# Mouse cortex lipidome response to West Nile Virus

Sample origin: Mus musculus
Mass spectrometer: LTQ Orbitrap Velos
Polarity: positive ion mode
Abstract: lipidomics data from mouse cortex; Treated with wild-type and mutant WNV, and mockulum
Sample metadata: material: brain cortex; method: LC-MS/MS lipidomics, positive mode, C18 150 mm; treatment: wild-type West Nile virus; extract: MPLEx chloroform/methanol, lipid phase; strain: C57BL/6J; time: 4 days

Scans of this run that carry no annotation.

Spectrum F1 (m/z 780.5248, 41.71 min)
639.461 [10000]; 762.562 [5488]; 720.502 [3230]; 657.551 [1255]; 621.600 [1193]; 468.263 [1000]; 750.399 [860]; 721.641 [701]; 184.058 [654]; 501.346 [634]; 744.685 [629]; 736.394 [609]; 682.608 [564]; 245.081 [531]; 704.419 [483]; 710.964 [464]; 738.282 [458]; 746.925 [418]; 502.842 [418]; 699.771 [402]

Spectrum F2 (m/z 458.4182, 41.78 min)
325.290 [10000]; 174.077 [4604]; 440.440 [1128]; 326.353 [911]; 156.132 [665]

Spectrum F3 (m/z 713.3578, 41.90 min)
696.375 [10000]; 650.292 [7432]; 695.636 [4177]; 614.711 [2622]; 669.115 [1678]; 628.272 [1532]; 704.067 [1484]; 694.490 [1191]; 625.447 [1019]; 451.385 [1010]; 362.351 [978]; 639.325 [959]; 361.302 [942]; 691.222 [886]; 589.640 [794]; 678.549 [770]; 653.483 [718]; 481.318 [650]; 409.379 [636]; 651.484 [610]; 676.426 [601]; 541.564 [587]

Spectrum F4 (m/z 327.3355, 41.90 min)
98.984 [10000]; 174.992 [2787]; 164.920 [1322]; 233.036 [914]; 215.069 [828]; 153.069 [695]; 266.983 [492]

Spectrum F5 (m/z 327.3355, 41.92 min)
250.929 [10000]; 281.223 [2089]; 309.212 [1786]; 175.002 [1135]; 253.210 [842]; 310.279 [796]; 267.002 [662]; 269.157 [477]; 271.140 [461]

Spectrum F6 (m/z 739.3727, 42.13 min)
721.522 [10000]; 694.336 [5744]; 641.599 [5681]; 720.479 [3347]; 598.617 [2277]; 686.801 [2153]; 297.219 [2146]; 597.813 [2115]; 375.345 [1905]; 680.630 [1664]; 337.312 [1638]; 654.411 [1497]; 695.482 [1462]; 615.403 [1268]; 184.047 [1225]; 388.896 [1091]; 679.634 [1084]; 675.697 [989]; 681.541 [835]; 579.502 [820]; 722.259 [818]; 184.872 [794]

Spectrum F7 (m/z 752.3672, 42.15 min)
653.574 [10000]; 611.615 [4664]; 733.525 [3922]; 692.446 [2769]; 734.527 [2500]; 743.129 [2260]; 610.808 [2180]; 691.598 [1889]; 707.736 [1847]; 592.759 [1823]; 497.551 [1666]; 414.334 [1594]; 594.266 [1588]; 184.031 [1569]; 233.110 [1479]; 584.411 [1470]; 693.354 [1456]; 360.240 [1436]; 654.601 [1412]; 577.685 [1281]; 579.674 [1236]; 667.127 [1205]

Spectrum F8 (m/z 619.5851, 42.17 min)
561.518 [10000]; 601.616 [1838]; 516.285 [778]; 409.389 [540]; 559.487 [529]; 599.408 [524]; 534.194 [456]; 519.812 [403]

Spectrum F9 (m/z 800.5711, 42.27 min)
782.556 [10000]; 184.025 [1895]; 757.417 [1720]; 659.624 [702]; 741.578 [640]; 781.911 [532]

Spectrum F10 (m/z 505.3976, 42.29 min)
487.357 [10000]; 488.343 [3267]; 463.436 [1707]; 460.383 [1624]; 447.212 [1591]; 496.895 [942]; 478.287 [773]; 445.471 [750]; 442.312 [748]; 457.083 [562]; 241.135 [542]; 361.329 [541]; 309.314 [524]; 449.097 [502]; 420.012 [490]; 420.959 [472]; 419.047 [453]; 423.135 [415]; 300.972 [400]

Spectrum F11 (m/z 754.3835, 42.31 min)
655.702 [10000]; 736.120 [4478]; 656.609 [4210]; 695.439 [3761]; 668.981 [2904]; 613.518 [2822]; 709.842 [1481]; 357.812 [1438]; 745.137 [1438]; 634.218 [1426]; 725.424 [1382]; 736.765 [1293]; 678.134 [1160]; 697.626 [1104]; 680.616 [1081]; 612.629 [998]; 693.050 [885]; 694.512 [868]; 297.178 [835]; 648.380 [820]; 536.448 [817]; 500.295 [744]

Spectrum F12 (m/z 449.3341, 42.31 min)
222.067 [10000]; 223.071 [8576]; 149.023 [3403]; 179.060 [3154]; 155.011 [2680]; 128.953 [2517]; 373.376 [2488]; 292.195 [2358]; 123.117 [2317]; 109.074 [2305]; 304.801 [2216]; 157.095 [2187]; 322.235 [1990]; 230.799 [1927]; 300.347 [1855]; 133.887 [1851]; 321.772 [1829]; 236.784 [1719]; 264.919 [1712]

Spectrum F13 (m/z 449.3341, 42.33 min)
431.415 [10000]; 413.445 [1933]; 389.268 [1877]; 404.318 [1861]; 432.482 [1751]; 224.170 [1382]; 363.979 [1208]; 391.244 [1104]; 222.067 [800]; 365.145 [774]; 309.286 [748]; 239.122 [741]; 223.141 [722]; 109.065 [697]; 373.155 [675]; 387.974 [651]; 393.323 [646]; 335.313 [634]; 167.147 [610]; 168.101 [583]; 181.036 [579]; 381.181 [546]

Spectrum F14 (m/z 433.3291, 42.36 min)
275.093 [10000]; 289.148 [9238]; 320.878 [6416]; 141.085 [5176]; 322.908 [4658]; 127.124 [4031]; 307.156 [1875]; 293.227 [1622]; 148.950 [1582]; 85.116 [1293]; 99.111 [1278]; 318.921 [1087]; 322.100 [759]; 209.012 [612]; 416.326 [569]; 210.979 [532]

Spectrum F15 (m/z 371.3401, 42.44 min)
259.105 [10000]; 355.009 [7196]; 241.219 [3223]; 129.010 [2158]; 329.019 [2120]; 147.025 [1799]; 353.193 [1020]; 311.092 [492]

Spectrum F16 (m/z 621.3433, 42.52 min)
415.143 [10000]; 565.231 [2734]; 238.964 [1840]; 224.929 [1450]; 337.266 [1281]; 228.997 [1015]; 351.127 [545]; 281.097 [463]

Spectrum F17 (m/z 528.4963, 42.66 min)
465.429 [10000]; 375.361 [9786]; 393.375 [9561]; 411.379 [8505]; 137.146 [7722]; 139.913 [7384]; 93.997 [7082]; 171.924 [6975]; 318.037 [6975]; 487.330 [6868]; 298.680 [6797]; 255.061 [6690]; 433.992 [6679]; 128.144 [6097]; 172.957 [6091]; 106.107 [5397]

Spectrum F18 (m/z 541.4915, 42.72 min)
496.513 [10000]; 523.381 [9961]; 524.318 [8594]; 478.271 [4426]; 481.524 [3967]; 495.523 [3792]; 201.081 [3389]; 483.161 [2883]; 456.908 [2264]; 283.346 [1949]; 525.122 [1906]; 503.559 [1804]; 295.186 [1787]; 505.396 [1771]; 452.094 [1678]; 450.768 [1537]; 455.940 [1438]; 339.350 [1414]; 451.471 [1378]; 498.280 [1326]; 480.323 [1298]; 469.339 [1294]

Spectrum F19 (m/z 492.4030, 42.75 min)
149.023 [10000]; 492.408 [2489]; 167.034 [950]; 124.936 [679]; 465.418 [661]; 187.056 [660]; 366.656 [637]; 232.213 [626]; 259.225 [557]; 189.091 [552]

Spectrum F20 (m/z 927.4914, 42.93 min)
286.904 [10000]; 663.499 [1456]; 671.223 [526]; 840.470 [496]; 839.462 [466]

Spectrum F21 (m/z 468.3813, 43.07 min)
365.221 [10000]; 329.122 [9546]; 367.207 [5708]; 309.136 [4717]; 423.238 [2437]; 311.277 [1486]; 451.371 [1381]; 450.515 [975]; 395.485 [556]; 449.745 [465]; 394.771 [404]

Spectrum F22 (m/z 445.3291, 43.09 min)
429.182 [10000]; 427.343 [9859]; 428.342 [5729]; 139.124 [4867]; 405.355 [4597]; 220.961 [4364]; 177.085 [3358]; 289.254 [3266]; 347.420 [3116]; 307.318 [2591]; 362.380 [2415]; 141.119 [2313]; 359.979 [2252]; 217.193 [1612]; 401.059 [1501]; 358.093 [1441]; 329.270 [1398]; 249.237 [1302]; 181.168 [1254]; 343.008 [1172]; 386.273 [1151]; 371.214 [1139]

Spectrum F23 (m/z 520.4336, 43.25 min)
503.344 [10000]; 502.476 [7871]; 475.432 [5088]; 432.292 [1289]; 457.435 [1107]; 313.288 [1082]; 463.066 [1080]; 435.182 [1002]; 347.325 [947]; 447.224 [922]; 504.150 [839]; 460.298 [837]; 441.192 [811]; 440.279 [737]; 169.059 [695]; 433.423 [669]; 348.359 [654]; 329.280 [649]; 406.389 [637]; 466.191 [616]; 179.095 [580]; 149.184 [577]

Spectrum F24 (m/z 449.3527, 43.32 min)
308.109 [10000]; 309.237 [9526]; 142.026 [7549]; 141.052 [7378]; 431.349 [6895]; 290.057 [6743]; 291.113 [6201]; 307.161 [4102]; 85.099 [2737]; 289.023 [2118]; 143.098 [2106]; 99.064 [1990]; 404.337 [1501]; 389.442 [1492]; 359.359 [1481]; 407.390 [1212]; 433.204 [1154]; 413.499 [1150]; 377.377 [1064]; 432.389 [893]; 403.142 [732]; 391.214 [715]

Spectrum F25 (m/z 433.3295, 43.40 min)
98.984 [10000]; 210.949 [3340]; 149.023 [2749]; 208.953 [2144]; 416.288 [1764]; 350.241 [1638]; 208.069 [818]; 320.918 [582]

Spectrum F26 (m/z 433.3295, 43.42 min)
320.856 [10000]; 322.862 [7139]; 275.154 [2910]; 289.081 [2869]; 416.364 [2272]; 148.940 [1757]; 141.123 [1493]; 318.937 [1230]; 350.305 [1124]; 210.938 [1100]; 127.054 [845]; 208.907 [832]; 293.190 [530]; 415.405 [524]; 307.154 [494]; 85.103 [475]; 321.919 [404]

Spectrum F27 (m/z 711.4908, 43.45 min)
263.255 [10000]; 262.252 [9189]; 264.258 [3560]; 119.085 [2087]; 251.256 [1015]; 250.252 [986]; 281.266 [840]; 265.271 [521]; 548.527 [509]; 252.258 [471]

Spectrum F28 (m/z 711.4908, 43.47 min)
530.531 [10000]; 262.200 [3823]; 263.230 [3772]; 531.522 [3459]; 528.577 [2443]; 529.621 [1938]; 547.561 [1688]; 264.322 [1603]; 548.585 [1469]; 613.594 [1132]; 532.579 [1072]; 693.611 [999]; 694.303 [989]; 591.620 [684]; 575.581 [644]; 651.244 [597]; 650.399 [520]; 457.182 [487]; 623.013 [415]; 577.593 [402]

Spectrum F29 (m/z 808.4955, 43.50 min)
184.073 [10000]; 623.502 [1373]; 808.507 [1096]; 313.273 [768]; 185.077 [403]

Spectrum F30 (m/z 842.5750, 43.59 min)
622.516 [10000]; 824.554 [4146]; 662.524 [2534]; 806.628 [1606]; 184.031 [1597]; 524.481 [1470]; 783.722 [978]; 657.650 [762]; 485.157 [712]; 506.497 [632]; 701.652 [415]

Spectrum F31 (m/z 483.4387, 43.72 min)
465.423 [10000]; 331.127 [7150]; 440.196 [6957]; 399.033 [6450]; 255.198 [5942]; 473.123 [5680]; 321.321 [4885]; 276.110 [3735]; 223.147 [3239]; 369.294 [2885]; 411.379 [2711]; 360.443 [2291]; 175.067 [1622]

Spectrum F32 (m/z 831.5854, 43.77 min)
207.997 [10000]; 646.485 [3469]; 219.173 [2455]; 120.966 [2081]; 220.177 [1924]; 624.506 [1440]; 209.002 [790]; 672.506 [651]; 283.018 [509]; 110.021 [465]

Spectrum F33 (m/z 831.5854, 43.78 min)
646.557 [10000]; 744.580 [5586]; 624.664 [2062]; 813.603 [1830]; 733.580 [1718]; 645.631 [1048]; 207.986 [797]; 745.262 [529]; 743.654 [415]; 220.203 [402]

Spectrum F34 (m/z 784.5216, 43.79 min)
184.073 [10000]; 219.174 [2942]; 220.177 [1017]; 203.142 [707]; 686.424 [673]; 347.179 [451]; 260.164 [448]

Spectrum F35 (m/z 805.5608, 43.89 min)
588.337 [10000]; 370.148 [5244]; 241.110 [878]

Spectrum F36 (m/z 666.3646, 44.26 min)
621.308 [10000]; 509.184 [4385]; 335.175 [1230]; 565.249 [1185]; 279.115 [1090]; 271.203 [845]; 453.121 [768]; 433.149 [734]; 447.339 [401]

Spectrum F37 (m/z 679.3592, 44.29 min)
662.549 [10000]; 550.467 [9106]; 184.050 [8320]; 661.338 [6768]; 621.790 [4709]; 339.941 [3142]; 581.309 [2632]; 322.321 [2361]; 538.393 [2229]; 623.253 [2125]; 339.322 [1931]; 511.229 [1854]; 304.227 [1531]; 433.303 [1236]; 469.096 [1214]; 580.181 [1214]; 477.400 [1054]; 584.146 [1025]; 663.203 [1002]; 185.116 [981]; 494.473 [941]; 569.596 [932]

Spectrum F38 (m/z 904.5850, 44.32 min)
599.542 [10000]; 286.932 [8613]; 288.010 [1295]; 640.503 [693]; 648.261 [417]

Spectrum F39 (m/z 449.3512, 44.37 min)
290.150 [10000]; 141.110 [8491]; 142.078 [8071]; 291.136 [7886]; 309.221 [5522]; 308.208 [4636]; 431.422 [4314]; 289.180 [4209]; 143.133 [2527]; 85.005 [2361]; 100.041 [2336]; 99.131 [1664]; 149.000 [1215]; 86.108 [1178]; 385.217 [863]; 391.404 [697]; 153.082 [656]; 205.177 [630]; 359.694 [567]; 432.384 [533]; 330.134 [512]; 245.276 [486]

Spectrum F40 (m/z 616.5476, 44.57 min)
553.667 [10000]; 264.154 [6419]; 535.410 [5058]; 598.565 [4716]; 307.356 [3393]; 206.129 [2871]; 325.216 [2727]; 290.060 [1892]; 571.585 [1514]; 233.042 [987]

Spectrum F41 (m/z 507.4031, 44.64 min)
489.703 [10000]; 401.273 [4056]; 389.197 [3463]; 155.020 [2673]; 337.265 [2297]; 462.428 [1992]; 319.244 [1849]; 404.430 [1733]; 323.168 [1239]; 224.976 [1161]; 233.062 [1158]; 278.253 [1127]; 391.351 [722]; 447.731 [713]

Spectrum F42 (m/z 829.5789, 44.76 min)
829.572 [10000]; 786.579 [3755]; 744.453 [3088]; 731.536 [2472]; 666.591 [1683]; 771.577 [1609]; 741.548 [1124]; 513.371 [1078]; 773.544 [975]; 500.517 [962]; 812.545 [920]; 219.194 [863]; 616.400 [839]; 543.307 [826]; 687.470 [805]; 237.038 [675]; 742.319 [635]; 729.479 [483]; 476.107 [453]; 184.067 [451]; 265.157 [432]; 214.135 [427]

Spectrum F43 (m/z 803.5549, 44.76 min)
184.073 [10000]; 185.077 [1484]; 662.482 [1215]; 644.471 [775]

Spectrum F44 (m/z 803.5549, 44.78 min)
785.612 [10000]; 760.610 [9895]; 663.581 [6368]; 453.027 [5204]; 455.382 [4944]; 679.433 [4756]; 742.630 [4035]; 775.287 [3790]; 734.586 [3413]; 437.262 [3407]; 463.365 [3215]; 545.279 [3150]; 786.357 [2981]; 549.536 [2929]; 685.852 [2927]; 643.628 [2847]; 715.416 [2469]; 759.574 [2443]; 512.337 [2316]; 185.015 [2249]; 716.311 [2243]; 547.291 [2217]

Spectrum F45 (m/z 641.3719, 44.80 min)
341.296 [10000]; 543.444 [886]; 575.393 [878]; 453.201 [804]; 187.233 [694]; 198.986 [683]; 395.335 [673]; 439.336 [643]; 437.259 [490]; 515.428 [472]

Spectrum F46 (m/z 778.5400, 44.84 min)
184.084 [10000]; 637.676 [2793]; 760.604 [2661]; 657.377 [2064]; 761.773 [1903]; 468.455 [1755]; 458.205 [1521]; 294.323 [1389]; 513.436 [853]; 597.059 [500]

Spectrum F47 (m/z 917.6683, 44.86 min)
470.364 [10000]; 471.374 [7017]; 469.357 [4619]; 899.666 [3188]; 844.513 [3071]; 732.547 [1936]; 613.357 [1821]; 674.478 [1818]; 831.486 [1790]; 830.554 [1252]; 819.750 [1158]; 772.342 [974]; 900.490 [892]; 871.717 [644]; 776.557 [634]; 731.407 [621]; 832.563 [603]; 472.340 [554]; 835.573 [531]; 612.397 [515]; 652.452 [483]; 887.569 [472]

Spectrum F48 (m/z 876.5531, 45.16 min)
789.375 [10000]; 735.830 [4516]; 593.539 [3895]; 817.549 [3448]; 858.636 [2687]; 829.943 [2605]; 619.286 [2293]; 790.089 [1663]; 495.107 [1660]; 874.447 [994]; 861.749 [906]; 619.990 [670]

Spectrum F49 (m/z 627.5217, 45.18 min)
340.260 [10000]; 341.363 [8276]; 339.250 [6079]; 270.224 [1731]; 269.203 [906]; 271.274 [560]; 203.120 [540]; 343.108 [434]

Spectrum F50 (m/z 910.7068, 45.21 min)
650.567 [10000]; 649.589 [3826]; 725.476 [3247]; 648.586 [3035]; 282.983 [1802]; 647.892 [1442]; 628.495 [1140]; 285.044 [1003]; 284.034 [840]; 892.672 [643]

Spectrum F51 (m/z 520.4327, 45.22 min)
503.387 [10000]; 475.263 [8379]; 502.394 [7686]; 457.267 [3635]; 460.420 [3311]; 462.279 [2925]; 390.297 [2218]; 447.424 [1874]; 298.740 [1846]; 348.270 [1465]; 121.035 [1456]; 181.989 [1284]; 461.290 [1261]; 448.292 [1252]; 367.432 [1196]; 420.263 [1190]; 439.349 [1157]; 492.385 [1051]; 432.467 [1006]; 313.203 [962]; 425.514 [933]; 350.367 [925]

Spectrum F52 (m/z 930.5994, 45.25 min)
625.558 [10000]; 286.905 [6152]; 287.897 [955]; 843.546 [892]; 666.571 [470]

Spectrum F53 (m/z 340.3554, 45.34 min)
266.188 [10000]; 248.235 [5334]; 150.093 [2811]; 264.236 [2073]; 147.101 [2036]; 206.203 [1997]; 249.239 [1803]; 224.035 [1800]; 138.116 [1662]; 175.103 [1658]; 164.105 [1467]; 108.114 [1417]; 166.979 [1075]; 186.174 [1037]; 189.137 [870]; 220.131 [791]; 93.061 [788]; 208.232 [567]

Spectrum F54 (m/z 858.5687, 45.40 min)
207.997 [10000]; 673.509 [3728]; 120.966 [2218]; 651.526 [1290]; 184.073 [1218]; 209.001 [782]; 210.002 [471]

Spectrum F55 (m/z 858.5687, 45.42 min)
673.540 [10000]; 771.570 [4275]; 760.656 [4231]; 670.611 [2629]; 672.801 [1262]; 406.408 [1178]; 169.094 [829]; 839.083 [519]

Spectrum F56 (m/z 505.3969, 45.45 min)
460.311 [10000]; 488.556 [6309]; 314.124 [2148]; 431.455 [1865]; 193.144 [1551]; 410.469 [1527]; 377.361 [1455]; 321.338 [1214]; 459.415 [1131]; 469.463 [1055]; 370.421 [1051]; 441.799 [955]; 198.207 [940]; 473.404 [913]; 367.359 [882]; 486.413 [855]; 340.932 [742]; 207.073 [740]; 99.113 [674]; 333.316 [577]; 470.517 [507]; 386.447 [492]

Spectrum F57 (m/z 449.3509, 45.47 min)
291.115 [10000]; 290.185 [8462]; 141.098 [4836]; 142.149 [4536]; 289.171 [2876]; 143.172 [1190]; 85.053 [1093]; 308.173 [1050]; 309.212 [854]; 431.378 [598]

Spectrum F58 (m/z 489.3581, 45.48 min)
472.334 [10000]; 471.344 [4519]; 350.287 [3501]; 406.334 [2137]; 473.366 [1752]; 388.355 [969]; 208.064 [503]; 206.063 [466]; 351.401 [417]

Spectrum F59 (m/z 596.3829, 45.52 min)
439.202 [10000]; 495.264 [6299]; 551.327 [1224]; 383.139 [1003]

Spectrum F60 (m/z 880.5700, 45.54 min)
183.973 [10000]; 793.424 [2335]; 184.951 [2206]; 186.003 [655]; 782.692 [512]; 695.511 [461]

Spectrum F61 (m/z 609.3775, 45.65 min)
553.294 [10000]; 591.437 [5977]; 590.725 [4277]; 511.613 [2996]; 592.518 [2075]; 355.159 [1881]; 199.139 [1522]; 139.858 [974]; 465.292 [945]

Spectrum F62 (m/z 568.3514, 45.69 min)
428.206 [10000]; 549.600 [3426]; 269.952 [2022]; 550.500 [1696]; 422.505 [1573]; 221.107 [776]; 532.794 [711]; 530.653 [597]; 523.810 [568]; 163.144 [470]; 507.738 [465]; 533.608 [465]; 408.162 [462]; 534.442 [450]; 413.178 [403]

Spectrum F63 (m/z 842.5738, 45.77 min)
718.531 [10000]; 744.544 [1328]; 647.542 [1073]; 799.619 [971]; 824.587 [916]; 379.232 [798]; 662.276 [729]; 717.646 [706]; 463.096 [695]; 745.738 [613]; 821.142 [611]; 514.273 [600]; 783.548 [592]; 701.491 [585]; 618.150 [489]; 719.471 [488]; 502.218 [456]; 218.004 [448]; 505.414 [439]; 737.513 [438]; 638.536 [406]
